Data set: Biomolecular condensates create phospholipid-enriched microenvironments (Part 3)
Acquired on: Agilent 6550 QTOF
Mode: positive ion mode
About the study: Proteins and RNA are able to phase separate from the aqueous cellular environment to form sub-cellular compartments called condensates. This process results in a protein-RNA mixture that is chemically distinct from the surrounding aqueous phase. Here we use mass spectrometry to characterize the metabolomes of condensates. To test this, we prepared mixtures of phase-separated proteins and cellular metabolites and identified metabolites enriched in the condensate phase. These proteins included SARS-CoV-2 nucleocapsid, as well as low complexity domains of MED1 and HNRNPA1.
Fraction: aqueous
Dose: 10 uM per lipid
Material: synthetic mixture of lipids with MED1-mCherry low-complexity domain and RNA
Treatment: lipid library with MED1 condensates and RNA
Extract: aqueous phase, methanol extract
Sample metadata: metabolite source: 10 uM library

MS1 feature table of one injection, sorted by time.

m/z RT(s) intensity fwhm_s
368.227 1539 6.4e3 35
400.252 1539 4.7e3 32
415.244 1539 4.4e3 33
169.121 1539 3.9e3 21
258.205 1539 2.7e3 11
379.181 1540 3.2e4 22
372.254 1540 7.0e3 46
228.232 1540 5.2e3 12
747.479 1540 3.6e3 26
292.274 1540 3.6e3 14
143.113 1541 6.4e3 9
368.259 1541 4.3e3 26
287.195 1541 2.9e3 8
299.259 1541 2.7e3 11
327.204 1542 1.2e4 11
643.168 1542 6.0e3 22
299.231 1542 5.1e3 20
651.134 1542 3.9e3 15
127.111 1543 3.5e3 11
125.103 1543 3.1e3 6
280.255 1543 2.9e3 5
716.492 1543 2.8e3 18
363.255 1543 2.4e3 7
455.311 1543 1.8e3 8
117.112 1544 1.2e4 17
139.115 1544 4.5e3 8
139.092 1544 2.7e3 13
373.257 1544 2.3e3 9
201.112 1545 5.0e3 7
190.107 1545 3.6e3 15
451.316 1545 3.4e3 19
354.308 1545 2.3e3 15
199.069 1545 2.2e3 7
487.301 1545 1.9e3 12
377.334 1545 1.8e3 7
259.168 1546 5.6e3 15
327.296 1546 2.7e3 13
667.108 1546 4.9e3 15
375.016 1546 4.4e3 12
389.033 1546 2.7e3 10
